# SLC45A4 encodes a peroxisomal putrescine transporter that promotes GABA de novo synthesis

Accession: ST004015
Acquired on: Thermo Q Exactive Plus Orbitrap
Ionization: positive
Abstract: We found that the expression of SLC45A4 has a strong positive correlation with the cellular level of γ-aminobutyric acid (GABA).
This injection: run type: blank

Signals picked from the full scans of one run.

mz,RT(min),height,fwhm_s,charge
285.188,14.47,2.9e4,104,-
169.122,14.47,2.1e4,30,-
109.101,14.49,2.2e4,90,-
224.979,14.50,2.2e4,56,-
91.055,14.50,2.4e4,5,-
229.235,14.50,2.4e4,81,-
202.143,14.53,2.3e4,122,-
210.133,14.54,2.2e4,59,-
175.133,14.54,2.1e4,8,-
186.185,14.55,2.4e4,96,-
147.080,14.57,2.5e4,113,-
310.201,14.57,2.2e4,31,-
196.118,14.60,2.3e4,71,-
214.180,14.64,2.2e4,8,-
413.265,14.65,2.3e4,77,-
91.054,14.66,2.2e4,2,-
120.089,14.66,2.1e4,8,-
384.207,14.67,3.3e4,151,-
91.053,14.70,2.2e4,6,-
95.086,14.70,2.2e4,24,-
278.131,14.74,2.4e4,8,-
299.109,14.76,2.6e4,50,-
220.970,14.76,2.1e4,6,-
304.284,14.77,3.0e4,405,-
214.180,14.79,2.3e4,6,-
169.126,14.80,2.2e4,63,-
85.042,14.82,2.7e4,11,-
84.081,14.82,2.3e4,36,-
130.123,14.82,2.1e4,21,-
116.986,14.86,2.2e4,20,-
155.118,14.86,2.2e4,42,-
166.054,14.86,2.1e4,25,-
224.128,14.87,2.2e4,15,-
445.382,14.88,2.8e4,104,-
286.248,14.91,2.9e4,98,-
91.055,14.91,2.3e4,15,-
210.133,14.94,2.2e4,18,-
235.117,14.95,2.1e4,8,-
85.042,14.96,2.9e4,26,-
125.107,14.99,2.3e4,48,-
402.210,15.00,2.7e4,73,-
229.235,15.02,2.1e4,68,-
342.238,15.03,2.4e4,46,-
188.117,15.04,2.2e4,21,-
180.109,15.04,3.0e4,79,-
249.169,15.05,2.5e4,142,-
444.931,15.05,2.5e4,78,-
442.961,15.06,2.4e4,47,-
362.928,15.06,2.2e4,22,-
388.253,15.06,2.1e4,24,-
362.956,15.09,2.4e4,58,-
91.053,15.09,2.2e4,8,-
466.979,15.09,2.2e4,11,-
368.264,15.09,2.2e4,18,-
117.114,15.13,3.7e4,72,-
408.937,15.17,4.5e4,138,-
326.934,15.17,3.9e4,100,-
220.970,15.19,2.2e4,39,-
189.970,15.21,3.8e4,132,-
266.923,15.21,2.6e4,47,-
106.972,15.21,2.4e4,59,-
432.899,15.22,2.7e4,52,-
266.891,15.22,2.1e4,21,-
175.119,15.24,2.3e4,23,-
91.054,15.24,2.1e4,11,-
294.938,15.25,3.1e4,90,-
466.979,15.25,2.4e4,40,-
340.882,15.25,2.3e4,33,-
91.054,15.29,2.2e4,4,-
224.881,15.34,3.4e4,155,-
450.948,15.35,4.7e4,141,-
303.977,15.35,2.2e4,42,-
229.962,15.35,2.6e4,128,-
180.894,15.35,2.4e4,8,-
137.025,15.35,2.4e4,186,-
358.918,15.37,2.2e4,30,-
188.117,15.39,2.3e4,15,-
268.998,15.42,2.4e4,30,-
129.957,15.43,2.4e4,98,-
85.042,15.44,2.6e4,10,-
240.144,15.47,2.1e4,10,-
392.906,15.48,4.5e4,84,-
330.008,15.48,2.3e4,104,-
119.126,15.49,2.1e4,43,-
173.078,15.51,3.2e4,78,-
157.974,15.55,2.2e4,25,-
360.957,15.55,3.6e4,32,-
102.034,15.55,2.5e4,43,-
388.253,15.55,2.3e4,25,-
526.934,15.57,2.2e4,25,-
496.956,15.58,2.1e4,20,-
427.990,15.59,2.7e4,90,-
584.976,15.59,2.8e4,24,-
411.009,15.60,3.0e4,94,-
257.932,15.60,2.3e4,18,-
240.999,15.65,3.5e4,24,-
181.981,15.65,2.6e4,129,-
159.016,15.65,2.6e4,30,-
147.162,15.66,4.6e4,21,-
116.986,15.66,3.8e4,25,-
442.961,15.66,2.7e4,30,-
255.980,15.66,2.7e4,24,-
176.023,15.66,2.3e4,26,-
73.077,15.67,3.3e4,105,-
404.992,15.67,3.0e4,33,-
85.042,15.67,2.9e4,12,-
166.054,15.67,2.4e4,31,-
299.970,15.67,2.4e4,21,-
225.072,15.68,5.2e4,24,-
219.017,15.68,3.4e4,17,-
183.061,15.68,2.7e4,32,-
204.015,15.69,2.8e4,23,-
323.002,15.69,2.5e4,25,-
322.990,15.70,2.2e4,14,-
175.001,15.71,3.9e4,21,-
202.056,15.72,2.8e4,26,-
112.087,15.73,4.0e4,168,-
84.081,15.73,3.0e4,36,-
262.888,15.73,2.1e4,21,-
362.901,15.74,2.5e4,25,-
142.134,15.75,2.8e4,37,-
222.112,15.75,2.3e4,33,-
218.974,15.76,3.6e4,14,-
235.117,15.76,3.4e4,149,-
85.042,15.77,2.9e4,5,-
188.117,15.77,2.4e4,12,-
127.123,15.77,2.2e4,22,-
166.107,15.78,4.3e4,336,-
90.055,15.78,3.7e4,393,-
328.925,15.78,2.6e4,34,-
180.894,15.78,2.5e4,121,-
196.619,15.78,2.5e4,8,-
152.070,15.79,2.2e4,171,-
218.934,15.80,3.9e4,71,-
164.092,15.80,2.7e4,145,-
91.053,15.80,2.3e4,32,-
382.939,15.81,3.8e4,73,-
114.055,15.81,3.0e4,151,-
194.102,15.81,2.1e4,14,-
85.042,15.82,3.4e4,3,-
117.066,15.82,2.8e4,340,-
133.097,15.83,4.3e4,127,-
76.076,15.85,2.3e4,36,-
338.892,15.85,2.2e4,17,-
138.055,15.85,2.2e4,113,-
85.042,15.87,3.0e4,3,-
224.128,15.88,2.3e4,68,-
204.123,15.89,2.6e4,153,-
184.097,15.89,2.1e4,29,-
404.922,15.89,4.4e4,54,-
271.078,15.89,3.4e4,125,-
328.936,15.89,2.4e4,32,-
327.141,15.90,3.1e4,114,-
240.915,15.90,2.7e4,92,-
85.042,15.91,3.3e4,3,-
174.112,15.91,3.1e4,351,-
132.077,15.91,2.1e4,64,-
282.865,15.92,2.1e4,27,-
266.123,15.93,3.4e4,134,-
149.128,15.93,2.9e4,64,-
239.665,15.93,2.8e4,16,-
284.888,15.93,4.3e4,50,-
148.097,15.93,3.2e4,330,-
131.082,15.94,2.8e4,330,-
240.924,15.94,2.3e4,26,-
310.912,15.97,2.6e4,141,-
116.126,15.97,2.4e4,124,-
85.042,15.97,3.8e4,2,-
91.054,15.98,2.5e4,37,-
180.904,15.99,4.7e4,101,-
422.289,16.00,4.3e4,209,-
284.879,16.00,3.7e4,100,-
85.042,16.01,3.9e4,4,-
204.922,16.01,3.5e4,87,-
158.922,16.01,2.6e4,92,-
248.912,16.01,2.6e4,77,-
188.128,16.02,4.8e4,703,-
112.095,16.03,3.0e4,95,-
123.085,16.04,3.4e4,132,-
91.054,16.05,2.8e4,12,-
85.042,16.07,4.1e4,3,-
300.891,16.08,2.6e4,41,-
187.107,16.14,2.6e4,155,-
117.087,16.19,3.0e4,332,-
171.101,16.20,2.3e4,132,-
154.086,16.20,2.1e4,60,-
85.042,16.20,3.9e4,6,-
252.180,16.21,2.3e4,56,-
353.229,16.22,3.7e4,130,-
155.106,16.22,3.4e4,515,-
91.054,16.24,2.8e4,9,-
175.133,16.24,2.2e4,29,-
266.923,16.26,2.2e4,16,-
132.121,16.27,2.2e4,28,-
85.042,16.28,3.4e4,2,-
91.054,16.29,2.3e4,6,-
388.341,16.30,2.4e4,65,-
123.117,16.30,2.1e4,41,-
156.149,16.31,2.5e4,88,-
309.282,16.32,2.1e4,63,-
